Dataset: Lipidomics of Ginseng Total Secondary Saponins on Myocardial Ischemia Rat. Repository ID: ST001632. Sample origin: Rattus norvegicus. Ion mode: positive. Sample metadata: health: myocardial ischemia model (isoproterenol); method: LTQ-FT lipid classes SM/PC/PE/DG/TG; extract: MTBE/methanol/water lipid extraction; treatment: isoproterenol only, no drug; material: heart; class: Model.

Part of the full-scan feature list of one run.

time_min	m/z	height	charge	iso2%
7.28	478.322	2.8e4	1	-
7.28	702.497	1.3e4	-	-
7.28	597.303	1.2e4	-	-
7.28	619.285	1.1e4	-	-
7.28	696.537	1.0e4	1	-
7.28	482.324	9.3e3	-	-
7.30	494.324	1.0e5	1	-
7.30	516.306	1.2e4	-	-
7.33	638.329	1.0e5	1	-
7.33	643.285	3.1e4	1	-
7.33	621.303	2.3e4	-	-
7.33	792.595	1.6e4	1	-
7.33	603.292	1.3e4	-	-
7.38	522.283	1.2e4	-	-
7.40	546.282	2.2e4	-	-
7.41	526.314	2.9e4	-	-
7.43	590.321	5.6e4	-	-
7.44	568.339	6.7e5	1	4
7.44	542.322	1.2e5	1	-
7.46	520.340	1.9e6	1	4
7.46	1039.672	1.1e5	1	-
7.49	520.310	1.4e4	-	-
7.50	1063.673	1.6e5	1	-
7.52	544.339	3.6e6	1	3
7.52	1069.626	2.4e5	1	-
7.52	1087.673	2.0e5	1	-
7.52	1046.629	6.3e4	-	-
7.52	566.321	4.7e4	-	-
7.52	545.329	3.1e4	-	-
7.53	526.293	7.9e5	1	-
7.53	1051.578	1.3e5	-	-
7.58	1027.578	1.4e5	1	-
7.58	478.293	8.4e4	-	-
7.59	979.578	7.4e4	-	-
7.61	1003.578	3.8e5	1	19
7.63	502.293	9.7e5	1	-
7.63	568.340	3.1e5	1	-
7.63	520.326	2.4e4	-	-
7.64	1021.625	8.0e4	1	-
7.67	544.277	1.1e4	-	-
7.69	520.340	8.4e5	1	3
7.69	1063.673	6.0e4	-	-
7.70	544.339	1.6e6	1	4
7.70	526.293	8.2e5	1	-
7.70	1069.626	1.2e5	1	-
7.70	1051.578	1.2e5	-	-
7.70	1045.625	1.1e5	-	-
7.70	542.321	2.4e4	-	-
7.73	570.355	1.2e5	1	-
7.73	478.293	6.9e4	-	-
7.75	979.578	1.0e5	1	-
7.76	1003.578	1.9e5	1	17
7.81	502.293	6.7e5	1	-
7.81	528.308	2.5e5	1	-
7.81	1029.595	7.4e4	-	-
7.81	997.625	4.5e4	-	-
7.81	524.274	4.5e4	-	-
7.84	992.599	5.4e4	-	-
7.85	496.340	8.5e5	1	-
7.85	514.293	1.4e5	1	-
7.85	518.322	3.2e4	-	-
7.88	968.598	5.7e4	1	-
7.88	944.598	3.7e4	-	-
7.90	570.355	1.1e5	1	-
7.90	546.355	9.0e4	1	-
7.90	473.266	8.3e4	-	-
7.90	466.293	7.8e4	-	-
7.90	449.266	4.4e4	-	-
7.90	945.525	3.2e4	-	-
7.90	938.551	2.9e4	-	-
7.90	495.248	2.9e4	1	-
7.90	974.552	2.7e4	-	-
7.90	962.552	2.5e4	-	-
7.91	490.293	1.7e5	1	-
7.91	921.525	4.2e4	-	-
7.93	454.293	2.6e4	-	-
7.96	1000.568	3.9e4	-	-
7.98	528.308	5.0e5	1	-
7.98	976.567	3.8e4	-	-
7.98	550.290	3.3e4	-	-
7.98	504.309	2.7e4	-	-
7.98	679.510	2.0e4	-	-
7.98	814.577	1.9e4	-	-
7.98	701.493	1.5e4	-	-
8.02	528.330	1.5e4	-	-
8.04	518.322	1.1e5	1	-
8.04	1023.641	1.9e4	-	-
8.05	496.340	1.4e6	1	3
8.05	991.671	1.3e5	1	-
8.08	496.355	1.5e4	-	-
8.10	1017.687	5.9e4	-	-
8.13	528.308	1.1e5	-	-
8.13	522.342	3.9e4	-	-
8.13	949.625	2.7e4	1	-
8.14	516.308	3.9e4	-	-
8.14	981.594	2.1e4	-	-
8.14	1049.657	1.7e4	-	-
8.16	522.355	1.1e6	1	3
8.16	454.293	2.2e5	1	-
8.16	975.641	8.4e4	1	-
